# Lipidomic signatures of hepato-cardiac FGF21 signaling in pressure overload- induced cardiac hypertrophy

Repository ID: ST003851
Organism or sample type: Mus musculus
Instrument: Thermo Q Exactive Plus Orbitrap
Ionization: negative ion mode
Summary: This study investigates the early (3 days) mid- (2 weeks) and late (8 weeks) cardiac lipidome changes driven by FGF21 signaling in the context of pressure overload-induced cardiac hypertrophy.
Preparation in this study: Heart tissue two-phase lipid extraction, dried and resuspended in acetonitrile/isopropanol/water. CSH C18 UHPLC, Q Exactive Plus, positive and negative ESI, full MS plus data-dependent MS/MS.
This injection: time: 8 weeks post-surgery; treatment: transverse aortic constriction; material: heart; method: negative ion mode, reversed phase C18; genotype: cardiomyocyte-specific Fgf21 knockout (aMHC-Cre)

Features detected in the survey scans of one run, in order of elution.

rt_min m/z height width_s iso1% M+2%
11.95 182.918 9.4e4 92 - -
11.95 176.858 7.3e4 9 - -
11.99 1355.841 6.0e4 9 74 -
12.00 178.858 1.4e5 5 - -
12.00 212.997 6.2e4 18 - -
12.00 850.561 5.9e4 19 - -
12.01 790.577 8.5e4 13 - -
12.03 834.635 8.8e4 16 - -
12.05 966.575 7.5e4 13 54 -
12.08 875.687 2.1e5 13 - -
12.08 820.588 1.1e5 17 - -
12.08 931.623 6.5e4 14 81 -
12.09 763.604 6.4e4 14 - -
12.10 857.676 8.5e4 13 54 -
12.10 636.558 6.5e4 9 - -
12.11 876.691 9.6e4 15 44 -
12.11 349.013 6.1e4 33 - -
12.15 226.909 1.3e5 88 - -
12.17 178.858 1.3e5 12 - -
12.17 245.903 7.3e4 85 - -
12.19 849.671 7.9e4 14 43 -
12.22 210.848 8.3e4 30 - -
12.22 176.858 6.9e4 17 - -
12.24 157.884 1.8e5 216 - -
12.24 178.858 1.5e5 5 - -
12.25 216.879 2.3e5 166 - -
12.25 820.608 1.1e5 15 - -
12.25 184.863 8.3e4 13 - -
12.26 218.877 1.6e5 26 - -
12.28 821.612 5.9e4 15 - -
12.30 176.858 6.1e4 3 - -
12.31 178.858 1.5e5 4 - -
12.31 1185.737 1.3e5 26 - -
12.32 243.906 2.3e5 112 - -
12.32 918.661 1.1e5 20 68 -
12.32 197.851 1.0e5 27 - -
12.32 210.848 8.7e4 9 - -
12.32 209.880 7.5e4 66 - -
12.33 224.880 1.5e5 213 - -
12.33 274.896 9.8e4 113 - -
12.33 206.972 8.6e4 25 - -
12.33 298.867 8.2e4 65 - -
12.33 176.858 6.0e4 5 - -
12.35 222.878 3.6e5 211 - -
12.35 220.877 2.5e5 212 - -
12.35 246.895 6.3e4 25 - -
12.36 158.885 3.0e5 213 - -
12.36 160.885 1.9e5 211 - -
12.36 240.911 1.1e5 58 - -
12.36 197.856 8.5e4 65 - -
12.36 302.865 8.5e4 118 - -
12.36 366.807 6.5e4 32 - -
12.37 189.888 3.0e5 213 - -
12.37 216.853 2.0e5 112 - -
12.37 200.850 1.6e5 114 - -
12.37 1186.740 1.1e5 19 - -
12.38 376.836 1.1e5 86 - -
12.41 218.877 1.5e5 20 - -
12.44 176.858 6.9e4 6 - -
12.44 892.645 6.5e4 17 60 -
12.45 178.858 1.8e5 7 - -
12.45 796.587 6.6e4 13 50 -
12.48 740.561 1.1e5 10 42 -
12.48 816.613 9.4e4 16 - -
12.49 300.866 6.7e4 61 - -
12.49 244.904 6.2e4 14 - -
12.53 178.858 1.5e5 12 - -
12.53 746.615 7.2e4 49 - -
12.54 176.858 7.4e4 8 - -
12.55 817.617 5.8e4 19 - -
12.56 861.594 9.2e4 16 - -
12.56 723.536 6.0e4 21 - -
12.57 780.583 1.8e5 12 - -
12.57 609.558 1.7e5 19 41 -
12.57 843.593 1.6e5 18 - -
12.57 304.866 1.2e5 109 - -
12.57 259.901 8.8e4 31 - -
12.57 243.953 8.1e4 27 - -
12.57 230.988 6.5e4 14 - -
12.57 219.832 6.0e4 56 - -
12.57 397.031 6.0e4 9 - -
12.57 271.021 6.0e4 26 - -
12.58 839.619 1.1e5 17 - -
12.58 848.630 8.3e4 26 - -
12.60 952.508 1.3e5 13 44 -
12.60 1141.844 7.4e4 12 71 -
12.61 870.564 8.2e4 14 68 -
12.62 902.502 1.5e5 12 65 -
12.62 337.206 6.3e4 13 - -
12.63 762.601 1.4e5 18 - -
12.63 844.596 1.1e5 14 - -
12.63 950.507 1.0e5 11 - -
12.63 473.283 7.7e4 11 - -
12.64 232.929 7.0e4 16 - -
12.64 212.997 6.9e4 24 - -
12.64 264.991 6.7e4 217 - -
12.64 215.845 6.4e4 7 - -
12.65 847.627 2.5e5 28 - -
12.65 951.506 1.9e5 14 - -
12.65 238.932 6.5e4 165 - -
12.65 180.889 5.9e4 239 - -
12.67 198.864 2.4e5 118 - -
12.67 163.886 2.0e5 216 - -
12.67 202.856 1.3e5 113 - -
12.67 176.858 8.7e4 10 - -
12.67 840.622 7.4e4 12 - -
12.67 306.868 6.4e4 55 - -
12.67 301.012 6.2e4 13 - -
12.67 513.019 5.9e4 17 - -
12.68 242.816 6.1e4 62 - -
12.70 210.848 9.3e4 26 - -
12.70 643.041 6.0e4 18 - -
12.72 337.856 7.5e4 57 - -
12.75 176.858 7.1e4 7 - -
12.77 221.878 1.4e5 211 - -
12.77 218.877 1.2e5 5 - -
12.77 249.826 6.0e4 43 - -
12.78 792.613 1.8e5 31 - -
12.81 258.901 3.3e5 113 - -
12.81 192.889 3.0e5 213 - -
12.82 624.558 2.0e5 10 - -
12.85 164.894 3.8e5 216 - -
12.85 330.858 3.1e5 106 - -
12.85 335.857 2.4e5 116 - -
12.85 206.972 6.8e4 31 - -
12.85 339.788 5.9e4 16 - -
12.85 217.853 5.8e4 37 - -
12.86 333.857 3.7e5 116 - -
12.86 178.858 1.7e5 12 - -
12.86 247.824 1.2e5 95 - -
12.86 241.825 8.1e4 50 - -
12.86 230.988 6.1e4 5 - -
12.87 161.893 3.8e5 216 - -
12.87 625.561 6.7e4 9 - -
12.88 338.858 2.7e5 114 - -
12.88 218.877 1.2e5 5 - -
12.89 159.884 3.2e5 220 - -
12.89 245.816 9.2e4 58 - -
12.89 195.854 8.1e4 26 - -
12.89 192.855 7.6e4 26 - -
12.90 212.997 6.9e4 15 - -
12.94 389.006 6.1e4 22 - -
12.95 236.841 1.1e5 28 - -
12.95 178.977 5.9e4 18 - -
12.96 341.885 1.6e5 26 - -
12.98 190.858 1.4e5 29 - -
13.00 204.878 1.7e5 31 - -
13.00 201.879 1.2e5 52 - -
13.00 656.584 9.4e4 6 - -
13.00 152.910 9.0e4 17 - -
13.00 177.907 6.5e4 72 - -
13.01 219.875 2.3e5 23 - -
13.01 178.858 1.5e5 4 - -
13.01 173.881 1.2e5 22 - -
13.01 533.042 6.9e4 15 - -
13.01 230.987 6.0e4 12 - -
13.02 171.884 3.7e5 27 - -
13.02 249.892 1.3e5 12 - -
13.02 247.899 6.5e4 12 - -
13.02 337.206 6.5e4 19 - -
13.04 423.008 6.1e4 12 - -
13.04 245.004 5.9e4 13 - -
13.05 265.148 2.8e5 19 - -
13.05 207.878 1.9e5 115 - -
13.05 793.617 9.5e4 33 - -
13.05 206.878 8.9e4 37 - -
13.05 197.906 8.5e4 10 - -
13.05 326.184 6.1e4 16 - -
13.06 205.877 1.6e5 26 - -
13.06 176.858 8.3e4 15 - -
13.06 341.196 6.9e4 17 - -
13.06 391.002 6.1e4 20 - -
13.06 1186.740 6.0e4 10 - -
13.08 178.858 2.2e5 7 - -
13.08 818.629 2.1e5 10 44 -
13.09 814.643 2.1e5 4 - -
13.09 820.588 1.7e5 4 - -
13.09 269.002 6.0e4 12 - -
13.11 832.609 2.9e5 14 50 -
13.11 894.661 1.3e5 7 63 -
13.11 161.912 1.2e5 94 - -
13.11 774.545 7.0e4 22 - -
13.12 178.858 3.2e5 10 - -
13.12 667.564 2.2e5 4 - -
13.12 868.645 1.8e5 4 56 -
13.12 819.661 1.6e5 4 54 -
13.12 872.685 1.5e5 3 55 -
13.12 878.593 1.3e5 35 55 -
13.12 828.486 9.7e4 4 - -
13.12 850.561 8.5e4 33 - -
13.12 877.489 7.8e4 7 - -
13.12 230.988 6.8e4 15 - -
13.13 846.668 2.4e5 4 - -
13.13 210.848 1.9e5 8 - -
13.13 176.858 1.7e5 11 - -
13.13 872.640 1.2e5 10 60 -
13.13 796.587 1.0e5 4 - -
13.13 289.012 9.8e4 84 - -
13.13 465.018 9.4e4 50 - -
13.13 790.540 9.2e4 37 60 -
13.13 274.996 8.2e4 33 - -
13.13 657.057 8.0e4 24 - -
13.13 222.999 7.4e4 23 - -
13.13 194.988 6.3e4 20 - -
13.13 190.086 6.2e4 29 - -
13.13 303.007 6.1e4 20 - -
13.13 525.056 6.1e4 21 - -
13.13 876.490 6.1e4 6 - -
13.13 238.995 6.0e4 6 - -
13.13 297.017 5.8e4 12 - -
13.15 960.671 1.5e5 6 - -
13.15 543.047 8.6e4 121 - -
13.15 712.566 8.4e4 5 - -
13.15 169.007 7.8e4 32 - -
13.15 631.041 6.1e4 12 - -
13.15 481.013 6.0e4 20 - -
13.15 675.047 5.8e4 35 - -
13.17 971.654 3.0e5 7 86 -
13.17 473.283 3.0e5 10 26 -
13.17 1006.606 2.6e5 5 - -
13.17 830.608 2.1e5 7 - -
13.17 743.595 1.5e5 7 - -
13.17 291.007 1.5e5 62 - -
13.17 481.333 1.3e5 10 - -
13.17 381.020 8.8e4 9 - -
13.17 935.658 8.5e4 5 - -
13.17 413.026 8.5e4 27 - -
13.17 483.046 7.5e4 44 - -
13.17 295.001 6.9e4 18 - -
13.17 571.041 6.6e4 14 - -
13.17 793.069 6.4e4 9 - -
13.17 268.986 6.4e4 55 - -
13.17 689.063 6.2e4 21 - -
13.17 505.011 6.1e4 5 - -
13.17 597.019 6.1e4 38 - -
13.17 427.021 5.8e4 23 - -
13.19 709.647 2.8e5 8 41 -
13.19 598.517 2.4e5 7 - -
13.19 735.581 2.0e5 6 - -
13.19 760.586 1.5e5 6 - -
13.19 718.575 1.5e5 11 - -
13.19 723.536 1.1e5 18 - -
13.19 152.885 8.8e4 26 - -
13.19 455.014 8.3e4 124 - -
13.19 235.000 7.9e4 54 - -
13.19 623.034 7.0e4 21 - -
13.19 635.054 6.2e4 14 - -
13.19 513.019 6.2e4 26 - -
13.19 603.048 6.2e4 23 - -
13.21 980.590 3.2e5 5 85 -
13.21 626.548 2.7e5 8 28 -
13.21 979.592 2.6e5 5 - -
13.21 899.647 2.4e5 5 57 -
13.21 701.584 1.6e5 11 - -
13.21 870.660 1.5e5 8 34 -
13.21 279.172 1.5e5 21 - -
13.21 815.563 1.2e5 16 64 -
13.21 1024.888 1.0e5 7 53 -
13.21 300.992 9.7e4 44 - -
13.21 695.505 9.2e4 6 - -
13.21 625.050 8.7e4 38 - -
13.21 1007.898 8.7e4 5 - -
13.21 619.042 7.0e4 12 - -
13.21 225.124 6.5e4 56 - -
13.21 179.011 6.4e4 14 - -
13.21 559.022 6.3e4 25 - -
13.21 175.087 6.1e4 23 - -
13.21 517.031 6.0e4 44 - -
13.21 655.061 5.8e4 11 - -
13.23 863.686 2.2e5 4 - -
13.23 844.644 2.1e5 10 45 -
13.23 218.129 1.2e5 14 - -
13.23 339.009 9.7e4 113 - -
13.23 367.004 8.5e4 26 - -
13.23 509.044 6.8e4 23 - -
13.23 545.043 6.7e4 9 - -
13.23 232.984 6.5e4 19 - -
13.23 515.052 5.9e4 18 - -
13.25 162.998 1.1e5 51 - -
13.25 469.030 9.3e4 65 - -
13.25 477.018 7.7e4 8 - -
13.25 399.010 7.1e4 33 - -
13.25 527.015 5.8e4 35 - -
13.26 176.858 2.1e5 9 - -
13.26 200.997 1.2e5 19 - -
13.26 233.004 1.1e5 40 - -
13.26 212.997 9.8e4 49 - -
13.26 529.031 9.3e4 71 - -
13.26 851.614 9.2e4 6 - -
13.26 545.025 7.5e4 24 - -
13.26 541.051 7.3e4 12 - -
13.26 481.030 6.5e4 8 - -
13.26 565.049 6.4e4 24 - -
13.26 569.024 6.3e4 38 - -
13.26 974.617 5.9e4 4 - -
13.28 877.630 1.5e5 7 73 -
13.28 208.848 1.2e5 15 - -
13.28 431.016 6.7e4 28 - -
13.28 445.032 6.3e4 42 - -
13.28 399.027 5.7e4 25 - -
13.29 265.011 8.2e4 123 - -
13.29 429.037 7.9e4 45 - -
13.29 515.015 7.5e4 120 - -
13.29 277.011 7.1e4 7 - -
13.29 601.031 6.7e4 42 - -
13.29 621.038 6.2e4 10 - -
13.31 816.593 1.6e5 4 56 -
13.31 872.618 1.4e5 3 - -
13.31 792.593 7.7e4 3 - -
13.31 477.038 6.9e4 13 - -
13.31 485.024 6.3e4 12 - -
13.31 563.034 6.2e4 24 - -
13.32 433.048 6.0e4 13 - -
13.32 451.003 5.8e4 35 - -
13.33 846.603 3.4e5 4 54 -
13.33 1187.752 2.4e5 6 54 25
13.33 321.018 7.9e4 124 - -
13.33 609.039 6.9e4 34 - -
13.33 367.020 6.5e4 31 - -
13.33 854.592 5.8e4 15 - -
13.33 1005.606 5.8e4 7 - -
13.34 925.664 7.2e4 4 - -
13.34 1007.607 5.8e4 6 - -
13.35 249.892 9.6e4 11 - -
13.35 936.671 9.0e4 4 - -
13.35 271.021 6.2e4 17 - -
13.37 664.589 3.8e5 4 - -
13.37 199.850 2.2e5 9 - -
13.37 174.955 1.1e5 109 - -
13.37 910.656 1.0e5 4 - -
13.37 353.005 6.8e4 32 - -
13.37 295.001 5.8e4 8 - -
13.37 473.005 5.8e4 7 - -
13.39 243.824 3.0e5 17 - -
13.39 334.856 1.6e5 17 - -
13.39 830.609 1.1e5 4 - -
13.39 218.877 8.7e4 4 - -
13.39 332.856 8.6e4 13 - -
13.39 216.853 7.1e4 15 - -
13.39 239.868 5.7e4 12 - -
13.41 871.664 2.1e5 3 - -
13.41 171.884 2.0e5 12 - -
13.41 805.596 1.5e5 5 - -
13.41 217.009 6.1e4 12 - -
13.43 330.858 1.4e5 17 - -
13.43 230.987 8.2e4 10 - -
13.43 269.002 7.0e4 17 - -
13.45 798.603 3.1e5 5 53 -
13.45 912.672 2.0e5 6 - -
13.45 218.877 1.2e5 5 - -
13.45 876.683 9.8e4 4 - -
13.45 742.577 8.5e4 5 - -
13.45 190.858 8.0e4 14 - -
13.45 421.012 6.0e4 41 - -
13.45 453.018 5.8e4 60 - -
13.46 264.991 6.7e4 41 - -
13.46 537.018 5.8e4 18 - -
13.48 886.656 3.5e5 6 54 18
13.48 848.619 2.7e5 5 56 -
13.48 1383.874 2.6e5 4 69 -
13.48 654.560 2.4e5 4 - -
13.48 246.895 1.4e5 12 - -
13.48 219.875 1.3e5 10 - -
13.48 337.030 1.1e5 49 - -
13.48 173.881 8.8e4 9 - -
13.48 195.854 6.6e4 9 - -
13.48 206.988 5.9e4 32 - -
13.48 623.034 5.8e4 14 - -
13.48 266.151 5.8e4 12 - -
13.49 247.892 3.6e5 13 - -
13.49 217.878 3.1e5 12 - -
13.49 806.608 2.2e5 4 - -
13.49 850.667 1.0e5 4 - -
13.49 197.851 8.5e4 9 - -
13.49 401.043 7.3e4 35 - -
13.49 197.807 6.5e4 8 - -
13.51 907.695 1.5e5 6 71 -
13.51 218.877 1.0e5 7 - -
13.51 541.051 5.8e4 18 - -
13.52 547.058 6.3e4 10 - -
13.52 549.038 5.8e4 27 - -
13.53 713.621 1.2e5 10 54 -
13.53 365.025 8.0e4 65 - -
13.53 748.613 7.1e4 4 - -
13.53 827.599 6.9e4 8 - -
13.53 395.015 5.8e4 6 - -
13.55 835.648 3.8e5 6 40 27
13.55 785.658 2.1e5 6 71 -
13.55 994.607 1.8e5 6 71 -
13.55 913.664 1.8e5 5 - -
13.55 993.608 1.1e5 6 - -
13.55 175.087 7.0e4 10 - -
13.55 1111.847 6.3e4 4 - -
13.55 507.028 6.3e4 33 - -
13.55 295.001 6.1e4 27 - -
13.55 695.505 6.1e4 13 - -
13.56 959.654 3.6e5 7 57 25
13.56 877.703 2.0e5 5 53 -
13.56 824.615 7.7e4 11 - -
13.56 707.054 6.8e4 29 - -
